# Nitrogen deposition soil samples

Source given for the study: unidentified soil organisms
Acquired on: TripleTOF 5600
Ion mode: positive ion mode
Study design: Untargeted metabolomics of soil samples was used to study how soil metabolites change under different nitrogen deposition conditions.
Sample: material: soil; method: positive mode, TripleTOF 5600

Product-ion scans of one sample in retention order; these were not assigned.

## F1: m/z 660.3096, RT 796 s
89.0568/22
133.0856/49
221.1417/20
255.1026/31
369.3495/32
575.2581/55
642.6027/25
643.4579/33
643.4874/25
643.6271/100

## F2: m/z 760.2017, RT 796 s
384.3261/38
401.3520/30
665.5936/100
683.6035/24
701.5708/5
701.6158/57

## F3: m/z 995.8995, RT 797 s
384.3222/76
401.3506/30
401.3695/23
414.3789/27
431.4017/21
665.6121/27
695.6166/15
695.6439/100
977.8892/17
995.8852/54

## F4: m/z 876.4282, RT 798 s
195.0355/11
382.3776/17
577.5160/17
603.5229/12
645.6303/16
646.6309/77
664.6378/18
682.6594/73
723.5821/24
876.4285/100

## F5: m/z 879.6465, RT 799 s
116.9690/6
195.0366/100
667.6193/30
685.6071/18
879.6558/30

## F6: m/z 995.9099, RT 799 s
384.3233/10
401.3510/15
414.3548/5
414.3752/11
431.4013/12
695.6420/100
964.9087/4
977.8926/14
995.8999/100

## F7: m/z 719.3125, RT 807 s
384.3250/20
385.3278/29
401.3525/13
402.3561/20
665.5895/6
666.5995/100
684.6057/20
702.6160/52
719.3143/7

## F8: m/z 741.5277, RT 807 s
365.3628/8
381.3820/15
382.3860/19
494.4941/29
512.4999/15
645.6326/8
646.6318/100
646.6760/10
664.6387/28
682.6523/99

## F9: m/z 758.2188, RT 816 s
74.0978/23
281.0513/47
341.0187/20
415.0391/17
429.0855/24
503.1101/17
665.6045/16
667.6124/40
695.6527/23
758.2181/100

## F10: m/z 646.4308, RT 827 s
89.0602/35
107.0501/28
133.0594/31
163.0701/17
181.0836/100
221.1267/40
251.1082/43
382.3882/53
401.1754/41
629.4366/17

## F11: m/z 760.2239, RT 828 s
384.3259/32
401.3506/28
665.5920/100
683.6006/23
701.6140/48
760.2195/4

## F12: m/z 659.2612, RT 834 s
358.3170/4
359.3182/6
386.3393/3
387.3391/4
529.2026/4
545.2006/4
602.2339/4
641.5835/14
642.6014/15
659.2599/100

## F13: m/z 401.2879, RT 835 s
101.0591/1
355.2036/8
401.2901/100

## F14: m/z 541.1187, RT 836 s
285.0456/3
286.0564/5
541.1152/100

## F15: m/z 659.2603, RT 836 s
105.0723/3
106.0745/3
381.2840/5
384.3349/2
481.1498/3
529.1850/4
641.5758/15
641.6085/9
642.5911/31
659.2612/100

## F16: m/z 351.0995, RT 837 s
87.0633/4
105.0681/12
351.0974/100

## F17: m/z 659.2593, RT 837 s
105.0688/2
358.3033/4
359.3160/3
360.3059/2
386.3302/3
401.3581/2
402.3448/1
641.5888/6
642.5916/16
659.2621/100

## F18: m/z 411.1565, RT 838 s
121.0636/32
217.0258/86
217.1009/14
248.1991/100
353.1387/28

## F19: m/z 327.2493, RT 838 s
77.0401/13
89.0605/18
98.9840/85
152.0614/44
153.0673/17
174.9880/22
187.0299/9
215.0289/37
251.0007/12
327.2486/100

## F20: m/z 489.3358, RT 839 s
89.0601/2
353.1439/4
489.3401/100

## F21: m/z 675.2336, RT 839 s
358.3064/7
359.3192/10
375.3337/5
384.3149/6
385.3303/5
401.3532/5
402.3563/5
640.5629/13
640.5836/20
675.2335/100

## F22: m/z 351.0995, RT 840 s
351.0962/100
351.1153/53
351.1891/6
351.2169/30

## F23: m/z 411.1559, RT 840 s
80.9485/1
121.0691/3
217.0152/6
353.1314/2
394.3242/11
411.1511/100

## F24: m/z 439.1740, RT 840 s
80.0501/14
91.0567/10
133.0679/10
163.0732/5
276.2259/17
318.2840/18
353.1405/10
360.3255/25
371.1469/15
439.1716/100

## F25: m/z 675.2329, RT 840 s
358.3108/15
359.3084/6
385.3294/12
401.3453/6
639.5929/8
640.5790/42
658.4766/4
658.5934/3
658.6086/10
675.2310/100

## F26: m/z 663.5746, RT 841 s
100.1121/5
364.3751/3
381.3748/12
381.3919/15
495.2670/3
607.3642/2
645.5776/4
645.6141/12
645.6355/34
663.5764/100

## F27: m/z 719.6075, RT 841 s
384.3270/12
385.3302/27
401.3520/12
402.3571/20
666.6009/100
684.6074/22
702.6237/43
719.6097/43

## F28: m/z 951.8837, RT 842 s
384.3258/6
386.3466/15
401.3455/14
403.3690/5
667.6048/100

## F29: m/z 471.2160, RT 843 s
80.0513/15
80.9494/6
133.0841/7
227.0883/2
301.1417/2
335.1212/22
413.1917/14
454.3403/3
471.2200/100

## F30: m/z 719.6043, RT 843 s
384.3247/18
385.3283/29
401.3548/17
402.3533/23
666.5958/100
684.6011/13
684.6262/5
702.6193/49
719.6035/67
